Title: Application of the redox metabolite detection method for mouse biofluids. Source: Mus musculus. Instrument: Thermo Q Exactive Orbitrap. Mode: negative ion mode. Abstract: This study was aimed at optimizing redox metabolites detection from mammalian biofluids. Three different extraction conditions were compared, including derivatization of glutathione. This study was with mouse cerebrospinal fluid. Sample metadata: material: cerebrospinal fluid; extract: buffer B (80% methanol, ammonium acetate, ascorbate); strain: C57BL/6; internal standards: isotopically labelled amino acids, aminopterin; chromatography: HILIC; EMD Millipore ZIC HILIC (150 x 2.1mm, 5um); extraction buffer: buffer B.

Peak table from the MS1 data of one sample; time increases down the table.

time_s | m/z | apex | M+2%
596 | 169.087 | 3.5e4 | -
596 | 276.932 | 3.3e4 | -
596 | 238.889 | 2.4e4 | -
596 | 133.066 | 2.3e4 | -
596 | 233.191 | 2.1e4 | -
596 | 111.045 | 2.0e4 | -
596 | 151.051 | 1.8e4 | -
596 | 344.854 | 1.8e4 | -
597 | 279.053 | 2.9e4 | -
597 | 249.034 | 2.6e4 | -
597 | 192.023 | 2.5e4 | -
597 | 202.036 | 2.4e4 | -
597 | 157.014 | 2.3e4 | -
597 | 350.870 | 2.0e4 | -
597 | 251.016 | 1.8e4 | -
597 | 182.991 | 1.8e4 | -
599 | 158.994 | 3.6e4 | -
599 | 134.046 | 3.6e4 | -
599 | 127.004 | 3.6e4 | -
599 | 92.025 | 2.7e4 | -
599 | 199.134 | 2.5e4 | -
599 | 134.865 | 2.3e4 | -
599 | 198.005 | 2.3e4 | -
599 | 364.991 | 2.2e4 | -
599 | 137.987 | 2.1e4 | -
599 | 233.924 | 2.1e4 | -
599 | 97.030 | 1.8e4 | -
601 | 226.031 | 3.7e4 | -
601 | 137.941 | 3.1e4 | -
603 | 96.985 | 3.1e4 | -
603 | 100.004 | 2.6e4 | -
603 | 261.097 | 2.5e4 | -
603 | 130.087 | 1.9e4 | -
603 | 173.046 | 1.8e4 | -
603 | 107.934 | 1.7e4 | -
605 | 231.052 | 1.0e5 | -
605 | 148.033 | 4.6e4 | -
605 | 231.015 | 4.3e4 | -
605 | 142.999 | 4.0e4 | -
605 | 292.003 | 3.8e4 | -
605 | 219.015 | 3.1e4 | -
605 | 459.327 | 2.6e4 | -
605 | 353.084 | 2.6e4 | -
605 | 245.031 | 2.3e4 | -
605 | 146.046 | 2.3e4 | -
605 | 169.098 | 2.1e4 | -
605 | 268.924 | 1.9e4 | -
605 | 338.022 | 1.8e4 | -
605 | 331.996 | 1.8e4 | -
605 | 78.959 | 1.7e4 | -
608 | 274.105 | 9.8e4 | -
608 | 210.029 | 4.3e4 | -
608 | 153.031 | 2.7e4 | -
608 | 394.852 | 2.5e4 | -
608 | 226.019 | 2.1e4 | -
608 | 94.977 | 2.0e4 | -
608 | 209.030 | 1.9e4 | -
608 | 134.047 | 1.8e4 | -
610 | 96.978 | 9.8e4 | -
610 | 232.011 | 3.2e4 | -
610 | 296.087 | 2.4e4 | -
610 | 152.989 | 2.1e4 | -
610 | 249.171 | 2.0e4 | -
610 | 128.997 | 1.9e4 | -
610 | 131.072 | 1.8e4 | -
610 | 145.087 | 1.7e4 | -
612 | 400.869 | 2.3e4 | -
612 | 159.103 | 2.1e4 | -
614 | 279.054 | 4.6e4 | -
614 | 94.984 | 4.0e4 | -
614 | 122.033 | 2.7e4 | -
614 | 125.025 | 2.3e4 | -
614 | 125.900 | 2.2e4 | -
614 | 239.005 | 2.1e4 | -
614 | 347.962 | 1.9e4 | -
615 | 306.986 | 6.3e4 | -
615 | 320.896 | 3.7e4 | -
616 | 173.958 | 8.7e4 | -
616 | 180.958 | 8.7e4 | -
616 | 262.908 | 7.6e4 | -
616 | 257.982 | 6.3e4 | -
616 | 334.897 | 5.1e4 | -
616 | 188.955 | 2.9e4 | -
616 | 295.886 | 2.7e4 | -
616 | 188.021 | 2.6e4 | -
616 | 138.942 | 2.2e4 | -
616 | 157.051 | 2.1e4 | -
616 | 364.992 | 1.9e4 | -
616 | 165.997 | 1.8e4 | -
616 | 251.016 | 1.7e4 | -
619 | 140.978 | 1.2e5 | -
619 | 162.960 | 1.0e5 | -
619 | 96.978 | 8.3e4 | -
619 | 328.880 | 5.7e4 | -
619 | 93.019 | 3.2e4 | -
619 | 134.973 | 3.1e4 | -
619 | 256.891 | 2.6e4 | -
619 | 117.056 | 2.4e4 | -
619 | 166.958 | 2.2e4 | -
619 | 262.154 | 1.8e4 | -
621 | 145.015 | 5.3e4 | -
621 | 225.187 | 1.9e4 | -
621 | 236.174 | 1.9e4 | -
621 | 261.029 | 1.8e4 | -
623 | 174.955 | 6.2e4 | -
623 | 269.013 | 5.9e4 | -
623 | 169.087 | 3.4e4 | -
623 | 228.052 | 2.3e4 | -
623 | 306.898 | 1.9e4 | -
623 | 77.970 | 1.8e4 | -
625 | 347.041 | 3.1e4 | -
625 | 141.056 | 2.1e4 | -
625 | 163.077 | 2.0e4 | -
625 | 212.075 | 1.9e4 | -
627 | 275.125 | 4.1e4 | -
627 | 260.960 | 4.1e4 | -
627 | 112.999 | 2.4e4 | -
627 | 238.889 | 2.1e4 | -
627 | 153.092 | 2.0e4 | -
630 | 86.025 | 1.1e5 | -
630 | 114.020 | 6.7e4 | -
630 | 326.933 | 6.2e4 | -
630 | 420.962 | 5.8e4 | -
630 | 320.916 | 5.3e4 | -
630 | 398.980 | 5.1e4 | -
630 | 106.023 | 5.1e4 | -
630 | 158.010 | 4.6e4 | -
630 | 328.926 | 4.0e4 | -
630 | 372.058 | 3.8e4 | -
630 | 127.001 | 3.7e4 | -
630 | 292.892 | 3.7e4 | -
630 | 360.908 | 3.4e4 | -
630 | 280.978 | 3.3e4 | -
630 | 366.925 | 2.4e4 | -
630 | 232.046 | 2.2e4 | -
630 | 196.011 | 2.1e4 | -
630 | 234.922 | 1.8e4 | -
631 | 304.068 | 7.8e4 | -
632 | 238.979 | 7.0e4 | -
632 | 206.031 | 6.9e4 | -
632 | 174.004 | 6.8e4 | -
632 | 112.004 | 5.7e4 | -
632 | 145.012 | 5.7e4 | -
632 | 102.020 | 4.5e4 | -
632 | 254.944 | 4.2e4 | -
632 | 134.046 | 3.5e4 | -
632 | 185.021 | 3.0e4 | -
632 | 228.013 | 2.6e4 | -
632 | 442.944 | 2.3e4 | -
632 | 203.020 | 1.8e4 | -
632 | 414.944 | 1.7e4 | -
632 | 152.989 | 1.7e4 | -
634 | 130.015 | 7.1e4 | -
634 | 376.998 | 4.2e4 | -
634 | 195.987 | 2.8e4 | -
634 | 235.954 | 2.6e4 | -
634 | 291.036 | 2.5e4 | -
634 | 449.988 | 1.9e4 | -
634 | 125.061 | 1.9e4 | -
634 | 426.880 | 1.8e4 | -
634 | 108.046 | 1.7e4 | -
636 | 244.046 | 5.8e4 | -
636 | 304.951 | 5.0e4 | -
636 | 309.174 | 3.5e4 | -
636 | 155.947 | 3.1e4 | -
636 | 163.025 | 3.1e4 | -
636 | 170.994 | 2.8e4 | -
636 | 232.962 | 2.4e4 | -
636 | 125.900 | 2.3e4 | -
636 | 238.966 | 2.2e4 | -
636 | 172.025 | 2.1e4 | -
636 | 94.030 | 2.0e4 | -
636 | 259.921 | 2.0e4 | -
636 | 117.056 | 1.9e4 | -
636 | 199.990 | 1.9e4 | -
636 | 131.072 | 1.9e4 | -
636 | 141.031 | 1.8e4 | -
636 | 286.912 | 1.8e4 | -
636 | 157.051 | 1.7e4 | -
636 | 330.047 | 1.7e4 | -
637 | 279.053 | 4.8e4 | -
637 | 272.041 | 2.1e4 | -
637 | 353.201 | 1.9e4 | -
638 | 306.986 | 9.7e4 | -
638 | 257.981 | 7.2e4 | -
638 | 241.035 | 5.7e4 | -
638 | 333.060 | 5.1e4 | -
638 | 208.935 | 4.0e4 | -
638 | 340.204 | 3.8e4 | -
638 | 313.931 | 3.7e4 | -
638 | 310.903 | 3.4e4 | -
638 | 105.936 | 3.4e4 | -
638 | 140.012 | 3.1e4 | -
638 | 336.899 | 2.9e4 | -
638 | 266.151 | 2.8e4 | -
638 | 121.041 | 2.7e4 | -
638 | 313.004 | 2.6e4 | -
638 | 132.868 | 2.3e4 | -
638 | 416.948 | 2.3e4 | -
638 | 364.992 | 2.0e4 | -
